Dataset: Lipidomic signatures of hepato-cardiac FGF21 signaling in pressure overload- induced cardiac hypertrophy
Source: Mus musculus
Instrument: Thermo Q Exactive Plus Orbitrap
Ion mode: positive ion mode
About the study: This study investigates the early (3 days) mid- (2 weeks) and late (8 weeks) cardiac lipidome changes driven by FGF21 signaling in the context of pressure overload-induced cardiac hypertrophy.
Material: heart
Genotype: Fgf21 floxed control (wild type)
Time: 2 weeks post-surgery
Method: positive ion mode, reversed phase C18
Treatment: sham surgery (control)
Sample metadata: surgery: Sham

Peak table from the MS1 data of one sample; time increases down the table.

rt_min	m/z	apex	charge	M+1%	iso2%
7.23	865.6491	3.8e5	1	54	-
7.23	433.3285	3.2e5	-	-	-
7.23	1475.1480	1.4e5	1	133	-
7.25	816.5526	1.8e6	1	54	-
7.25	724.5277	1.7e6	1	46	12
7.25	651.5345	1.3e6	1	44	11
7.25	169.1696	1.1e6	-	-	-
7.25	937.6620	2.6e5	1	57	-
7.25	419.3147	1.5e5	-	-	-
7.25	158.0961	8.5e4	-	-	-
7.25	865.6258	8.1e4	-	-	-
7.25	183.0778	7.1e4	-	-	-
7.27	867.5845	1.4e6	1	57	16
7.27	850.5574	7.1e5	1	54	17
7.27	867.5645	2.1e5	-	-	-
7.27	558.7184	1.4e5	-	-	-
7.27	305.3024	1.3e5	-	-	-
7.27	909.6312	1.2e5	-	-	-
7.27	850.5396	9.5e4	-	-	-
7.27	164.1068	7.9e4	-	-	-
7.27	166.1224	7.1e4	-	-	-
7.29	824.5776	3.4e5	1	51	-
7.29	1498.0820	3.3e5	1	56	-
7.29	951.6779	1.5e5	1	81	-
7.29	812.5235	1.5e5	1	72	-
7.29	394.3520	1.0e5	-	-	-
7.29	170.1173	8.1e4	-	-	-
7.30	842.5652	6.3e5	1	55	22
7.30	748.5850	2.0e5	1	39	-
7.30	895.6164	1.6e5	1	58	-
7.30	659.5437	1.1e5	-	-	-
7.31	440.3574	1.6e5	-	-	-
7.31	634.5404	8.8e4	-	-	-
7.31	256.2629	8.4e4	-	-	-
7.33	1480.0357	3.3e5	1	110	46
7.33	599.5028	2.7e5	1	58	-
7.33	874.6417	2.1e5	-	-	-
7.33	827.6258	1.7e5	-	-	-
7.33	774.5434	1.6e5	-	-	-
7.33	879.6409	1.5e5	-	-	-
7.33	691.5469	1.4e5	-	-	-
7.33	778.5753	8.2e4	-	-	-
7.33	432.2948	7.4e4	-	-	-
7.34	788.5433	1.4e6	1	50	-
7.34	171.1852	1.2e6	1	14	-
7.34	749.6164	3.1e5	1	38	22
7.34	762.5037	2.7e5	1	57	-
7.34	823.5429	1.3e5	-	-	-
7.34	841.6395	1.3e5	-	-	-
7.34	826.5572	1.1e5	1	56	-
7.34	838.0732	9.5e4	-	-	-
7.34	192.8522	9.2e4	-	-	-
7.34	901.6629	9.0e4	-	-	-
7.34	610.5764	8.8e4	-	-	-
7.36	730.5748	3.6e5	1	40	-
7.36	762.6002	1.9e5	1	45	-
7.36	828.6213	1.7e5	1	60	-
7.36	750.5428	1.6e5	-	-	-
7.36	558.3838	1.4e5	-	-	-
7.36	235.1688	7.3e4	-	-	-
7.37	878.6376	3.1e5	-	-	-
7.37	150.1275	2.4e5	-	-	-
7.37	852.6082	1.3e5	-	-	-
7.37	182.1649	9.7e4	-	-	-
7.37	731.6064	7.1e4	-	-	-
7.39	690.5429	3.1e5	-	-	-
7.39	210.1961	2.3e5	-	-	-
7.39	837.0713	1.6e5	2	85	-
7.39	864.6216	1.4e5	-	-	-
7.39	781.5948	1.1e5	-	-	-
7.39	298.1853	7.3e4	-	-	-
7.39	917.6939	7.2e4	-	-	-
7.40	842.6366	7.9e5	1	50	17
7.40	495.3826	1.9e5	-	-	-
7.40	736.5284	1.4e5	-	-	-
7.40	214.2274	1.3e5	-	-	-
7.40	468.3889	1.0e5	-	-	-
7.40	358.3672	7.3e4	-	-	-
7.42	787.5771	4.1e5	1	16	-
7.42	640.5870	2.1e5	1	43	-
7.42	532.8891	9.6e4	2	54	-
7.43	789.5258	2.1e5	-	-	-
7.43	327.0074	8.8e4	-	-	-
7.43	195.1376	8.5e4	-	-	-
7.43	704.5164	8.5e4	-	-	-
7.43	162.1274	7.3e4	-	-	-
7.45	790.5220	6.0e5	1	38	-
7.45	171.1489	5.8e5	1	12	-
7.45	1478.1123	1.2e5	1	73	-
7.45	925.2694	9.3e4	1	62	-
7.45	862.6210	9.0e4	-	-	-
7.45	924.2684	8.2e4	-	-	-
7.45	707.5424	7.8e4	-	-	-
7.45	416.3726	7.3e4	-	-	-
7.47	167.1540	1.7e6	-	-	-
7.47	619.4382	2.7e5	3	114	-
7.47	494.8808	1.9e5	-	-	-
7.47	929.1551	1.8e5	2	80	-
7.47	828.5484	1.8e5	-	-	-
7.47	464.8302	1.4e5	2	47	-
7.47	390.2478	9.1e4	-	-	-
7.48	186.0578	4.4e5	-	-	-
7.48	344.2271	1.8e5	-	-	-
7.48	465.0810	1.6e5	-	-	-
7.48	222.1485	1.2e5	-	-	-
7.48	156.1381	1.0e5	-	-	-
7.48	713.5132	9.8e4	-	-	-
7.48	851.6266	9.1e4	-	-	-
7.48	988.7540	8.9e4	-	-	-
7.48	757.5573	8.6e4	-	-	-
7.48	183.0778	7.9e4	-	-	-
7.48	374.2530	7.5e4	-	-	-
7.48	272.1850	7.2e4	-	-	-
7.50	702.4921	9.5e5	2	81	-
7.50	816.5510	3.9e5	1	70	-
7.50	468.6629	3.3e5	3	78	-
7.50	385.2728	2.3e5	-	-	-
7.50	1403.9747	2.1e5	1	65	34
7.50	653.5508	1.0e5	1	48	-
7.50	925.6990	8.9e4	1	72	-
7.50	1486.0813	7.9e4	1	86	-
7.50	168.1016	7.0e4	-	-	-
7.52	906.6055	1.0e6	1	60	19
7.52	889.5790	5.3e5	1	40	19
7.52	830.5451	2.4e5	1	53	-
7.52	700.5281	2.0e5	1	41	-
7.52	735.4961	1.7e5	1	55	-
7.52	222.1120	1.2e5	-	-	-
7.52	760.5300	1.1e5	-	-	-
7.52	911.5599	8.8e4	-	-	-
7.52	909.6681	8.3e4	-	-	-
7.52	556.4414	7.5e4	-	-	-
7.52	771.5722	7.3e4	-	-	-
7.52	462.3053	7.1e4	-	-	-
7.53	850.6420	1.0e6	1	52	16
7.53	744.5542	6.9e5	1	52	-
7.53	788.5228	4.6e5	-	-	-
7.53	625.5187	3.4e5	1	38	-
7.53	853.6409	3.0e5	1	38	-
7.53	867.6584	1.4e5	1	61	-
7.53	777.5616	1.4e5	-	-	-
7.53	868.6409	1.2e5	-	-	-
7.53	928.6529	1.1e5	-	-	-
7.53	800.5171	7.6e4	-	-	-
7.53	934.6356	7.2e4	-	-	-
7.56	239.1484	2.2e5	-	-	-
7.56	817.6234	1.6e5	-	-	-
7.56	300.2010	1.5e5	-	-	-
7.56	526.4309	1.2e5	-	-	-
7.57	552.4618	1.3e5	-	-	-
7.57	352.2321	7.5e4	-	-	-
7.59	1482.0490	1.8e5	1	97	48
7.59	520.3825	1.5e5	-	-	-
7.59	856.5804	1.2e5	-	-	-
7.59	829.5528	9.5e4	-	-	-
7.60	836.6054	1.4e6	-	-	-
7.60	224.1277	1.3e6	-	-	-
7.60	738.5043	2.0e5	1	43	-
7.60	519.7136	1.9e5	-	-	-
7.60	779.0668	1.5e5	-	-	-
7.60	763.5834	7.6e4	-	-	-
7.63	445.3670	2.7e5	1	30	-
7.63	876.6560	1.3e5	-	-	-
7.63	803.6274	1.2e5	-	-	-
7.63	1474.0814	1.0e5	-	-	-
7.63	452.3938	9.9e4	-	-	-
7.63	756.5905	8.2e4	-	-	-
7.63	540.4465	7.9e4	-	-	-
7.63	180.1016	7.8e4	-	-	-
7.66	790.5394	1.9e6	1	52	-
7.66	866.6364	4.5e5	1	54	-
7.66	747.6037	3.5e5	-	-	-
7.66	575.5029	3.0e5	-	-	-
7.66	576.5062	1.9e5	-	-	-
7.66	1432.0343	1.3e5	-	-	-
7.66	707.5427	1.1e5	-	-	-
7.66	852.6217	9.4e4	-	-	-
7.66	416.2142	8.9e4	-	-	-
7.70	770.5086	1.8e6	1	54	-
7.70	184.0731	1.8e6	-	-	-
7.70	786.4837	1.9e5	-	-	-
7.70	520.0482	1.8e5	-	-	-
7.70	731.5212	1.7e5	-	-	-
7.70	823.5645	1.3e5	-	-	-
7.70	704.5593	1.1e5	1	68	-
7.70	227.2113	1.0e5	-	-	-
7.70	432.2794	1.0e5	-	-	-
7.70	438.2971	9.6e4	-	-	-
7.70	179.1064	8.8e4	-	-	-
7.70	153.0908	8.5e4	-	-	-
7.70	372.2221	8.1e4	-	-	-
7.70	325.2001	8.1e4	-	-	-
7.70	187.2538	7.6e4	-	-	-
7.70	165.1465	7.4e4	-	-	-
7.70	267.1585	7.1e4	-	-	-
7.72	835.6305	1.7e6	1	51	16
7.72	607.5080	1.7e6	1	50	9
7.72	526.2922	1.1e6	1	27	-
7.72	508.2816	1.1e6	1	30	-
7.72	849.6466	1.0e6	-	-	-
7.72	656.5244	8.5e5	1	49	-
7.72	385.2729	4.0e5	1	35	-
7.72	364.2603	3.7e5	-	-	-
7.72	762.5401	2.1e5	1	56	-
7.72	730.5027	1.7e5	-	-	-
7.72	187.2557	1.6e5	-	-	-
7.72	749.1949	1.2e5	-	-	-
7.72	524.5033	1.1e5	-	-	-
7.72	747.8561	9.3e4	-	-	-
7.72	194.4207	8.5e4	-	-	-
7.72	337.2729	8.5e4	-	-	-
7.72	551.4812	8.2e4	-	-	-
7.72	502.3733	8.0e4	-	-	-
7.72	237.1480	7.7e4	-	-	-
7.73	606.5084	3.0e5	-	-	-
7.73	1494.0890	2.5e5	1	79	-
7.73	717.5622	2.4e5	-	-	-
7.73	641.5505	2.3e5	1	54	-
7.73	163.0751	2.2e5	-	-	-
7.73	415.2108	2.0e5	-	-	-
7.73	399.2498	1.8e5	-	-	-
7.73	346.3096	1.5e5	-	-	-
7.73	726.5807	1.3e5	-	-	-
7.73	506.4926	9.4e4	-	-	-
7.73	684.5560	8.8e4	-	-	-
7.73	227.1273	7.6e4	-	-	-
7.73	392.2868	7.0e4	-	-	-
7.75	258.2786	8.8e4	-	-	-
7.75	290.1591	8.1e4	-	-	-
7.76	824.6260	3.5e5	1	58	-
7.76	772.5136	2.0e5	-	-	-
7.76	770.5685	1.9e5	1	38	-
7.76	183.1013	1.0e5	-	-	-
7.78	438.3782	1.7e5	-	-	-
7.78	371.3148	1.6e5	-	-	-
7.78	910.6299	1.1e5	-	-	-
7.78	628.5381	1.1e5	-	-	-
7.78	846.5798	1.0e5	-	-	-
7.78	416.2999	8.7e4	-	-	-
7.78	634.5407	8.0e4	-	-	-
7.78	193.1220	7.2e4	-	-	-
7.79	861.6188	3.7e5	-	-	-
7.79	195.1224	1.8e5	-	-	-
7.79	826.5563	1.2e5	-	-	-
7.79	786.4845	1.1e5	-	-	-
7.79	388.2111	7.7e4	-	-	-
7.81	843.5841	1.8e5	-	-	-
7.81	815.5758	1.6e5	-	-	-
7.81	175.1227	1.4e5	-	-	-
7.81	822.5619	1.3e5	-	-	-
7.81	638.5222	1.2e5	-	-	-
7.81	817.6229	1.0e5	-	-	-
7.81	613.5556	1.0e5	-	-	-
7.81	211.1325	9.1e4	-	-	-
7.82	167.1540	1.7e6	-	-	-
7.82	1490.0556	4.3e5	1	96	51
7.82	627.5342	2.4e5	-	-	-
7.82	502.3155	1.7e5	-	-	-
7.82	180.1380	1.2e5	-	-	-
7.82	879.6563	1.2e5	-	-	-
7.82	927.6779	7.0e4	-	-	-
7.85	860.6152	6.2e5	-	-	-
7.85	800.5190	3.6e5	1	54	-
7.85	716.5587	3.2e5	-	-	-
7.85	865.6425	2.0e5	-	-	-
7.85	362.3682	1.6e5	-	-	-
7.85	788.5576	1.2e5	1	77	-
7.85	885.6322	7.2e4	-	-	-
7.85	318.3148	7.0e4	-	-	-
7.85	302.1955	7.0e4	-	-	-
7.86	682.5400	2.3e5	1	43	-
7.86	637.5189	2.2e5	-	-	-
7.86	852.6482	1.1e5	-	-	-
7.86	913.6623	9.1e4	1	81	-
7.86	282.2785	7.7e4	-	-	-
7.86	614.4835	7.6e4	-	-	-
7.87	376.2322	1.0e5	-	-	-
7.87	516.3313	9.1e4	-	-	-
7.87	416.2483	8.8e4	-	-	-
7.87	830.5478	8.7e4	-	-	-
7.87	229.2270	8.6e4	-	-	-
7.87	432.2372	8.5e4	-	-	-
7.87	871.6160	8.2e4	-	-	-
7.87	540.5345	7.2e4	-	-	-
7.87	430.3884	7.0e4	-	-	-
7.90	224.1277	1.7e6	1	15	-
7.90	854.6365	2.9e5	1	53	26
7.90	601.5186	1.4e5	1	51	-
7.90	829.6405	9.4e4	-	-	-
7.90	1485.0698	7.8e4	-	-	-
7.90	330.3360	7.3e4	-	-	-
7.92	875.6627	5.3e5	1	49	21
7.92	801.0791	4.2e5	2	98	-
7.92	838.5590	4.2e5	-	-	-
7.92	418.2793	1.1e5	-	-	-
7.92	390.2759	9.6e4	-	-	-
7.92	358.2581	7.5e4	-	-	-
7.94	804.5535	1.0e6	1	52	-
7.94	861.6466	9.1e5	1	54	23
7.94	630.5087	6.8e5	1	43	-
7.94	633.5236	5.1e5	1	48	11
7.94	194.1173	4.8e5	-	-	-
7.94	534.3892	4.4e5	3	95	-
7.94	658.5402	2.5e5	1	34	-
7.94	812.4979	1.9e5	1	67	-
7.94	228.1954	1.3e5	-	-	-
7.94	401.0431	1.3e5	-	-	-
7.94	869.6552	8.3e4	-	-	-
7.94	329.0045	7.2e4	-	-	-
7.97	814.5558	4.7e5	1	46	-
7.97	153.1384	1.9e5	-	-	-
7.97	831.4604	9.5e4	-	-	-
7.97	840.6213	8.5e4	1	68	-
7.97	500.3705	7.5e4	-	-	-
7.99	424.4868	2.2e5	-	-	-
7.99	839.5623	2.0e5	1	39	-
7.99	432.2949	9.7e4	-	-	-
7.99	699.4901	8.7e4	3	89	-
8.00	740.6038	5.6e5	1	44	-
8.00	736.5283	1.4e5	-	-	-
8.00	818.5653	1.4e5	-	-	-
8.00	844.6192	1.3e5	1	55	-
8.00	344.2426	1.0e5	-	-	-
8.00	378.2479	9.6e4	-	-	-
8.02	274.2734	3.0e5	-	-	-
8.02	178.1224	2.0e5	-	-	-
8.02	1209.7826	1.8e5	1	76	35
8.02	864.6213	1.5e5	1	52	-
8.04	718.5750	1.9e6	1	43	-
8.04	169.1696	1.3e6	-	-	-
8.04	212.2117	2.7e5	-	-	-
8.04	334.3369	2.3e5	-	-	-
8.04	178.1587	1.7e5	-	-	-
8.04	572.4365	1.5e5	-	-	-
8.04	818.5076	1.4e5	1	51	-
8.04	880.6556	1.3e5	1	41	-
8.04	290.2682	1.2e5	-	-	-
8.04	388.2686	1.2e5	-	-	-
8.04	152.0704	1.1e5	-	-	-
8.04	226.1797	1.0e5	-	-	-
8.04	868.6538	9.5e4	-	-	-
8.04	448.2898	8.8e4	-	-	-
8.04	694.4964	8.3e4	-	-	-
8.04	420.2949	7.9e4	-	-	-
8.05	186.0578	6.0e5	-	-	-
8.05	460.2683	1.4e5	-	-	-
8.05	446.3106	9.9e4	-	-	-
8.05	302.3047	9.3e4	-	-	-
8.05	462.3055	8.0e4	-	-	-
8.06	173.2010	1.7e5	-	-	-
8.06	167.1177	1.2e5	-	-	-
8.06	360.2373	1.2e5	-	-	-
8.06	208.1329	1.1e5	-	-	-
8.06	362.2529	9.7e4	-	-	-
8.06	352.2322	9.4e4	-	-	-
8.06	699.1565	7.2e4	-	-	-
8.08	171.1853	1.3e6	-	-	-
8.08	164.1432	4.2e5	-	-	-
8.08	591.5344	3.2e5	1	51	-
8.08	780.5750	1.6e5	1	41	-
8.08	404.2636	1.1e5	-	-	-
8.08	844.5824	1.0e5	1	47	-
8.08	474.2842	1.0e5	-	-	-
8.08	348.2373	8.8e4	-	-	-
8.08	392.2635	8.5e4	-	-	-
8.08	402.2843	8.5e4	-	-	-
8.08	434.2742	7.6e4	-	-	-
8.08	755.5426	7.3e4	-	-	-
8.08	420.2585	7.0e4	-	-	-
8.10	768.5470	6.5e5	1	18	-
8.10	805.6420	1.3e5	1	50	-
8.10	364.2321	1.1e5	-	-	-
8.10	781.5552	1.1e5	-	-	-
8.10	609.5241	8.4e4	-	-	-
8.10	625.5193	7.8e4	-	-	-
8.10	840.5867	7.3e4	-	-	-
8.12	706.5410	1.5e6	1	47	14
8.12	772.5271	6.4e5	1	53	-
8.12	171.1489	5.6e5	-	-	-
8.12	406.2792	9.1e4	-	-	-
8.14	719.6054	2.4e5	1	44	-
8.14	711.4960	2.2e5	1	46	-
8.14	162.0758	2.0e5	-	-	-
8.14	748.5897	1.7e5	1	50	-
8.14	152.1067	1.4e5	-	-	-
8.14	318.1904	1.3e5	-	-	-
8.14	837.6470	1.1e5	-	-	-
8.14	334.2216	1.0e5	-	-	-
8.14	332.2061	1.0e5	-	-	-
8.14	176.1278	9.8e4	-	-	-
8.14	727.4702	9.2e4	-	-	-
8.14	416.3727	7.7e4	-	-	-
8.15	458.3755	2.7e5	1	31	36
8.15	368.4242	2.7e5	-	-	-
8.15	826.6434	2.3e5	1	53	-
8.15	828.5513	1.6e5	1	59	-
8.15	374.2530	9.8e4	-	-	-
8.15	320.2061	8.9e4	-	-	-
8.15	184.9853	7.8e4	-	-	-
8.16	632.5251	1.3e6	1	45	-
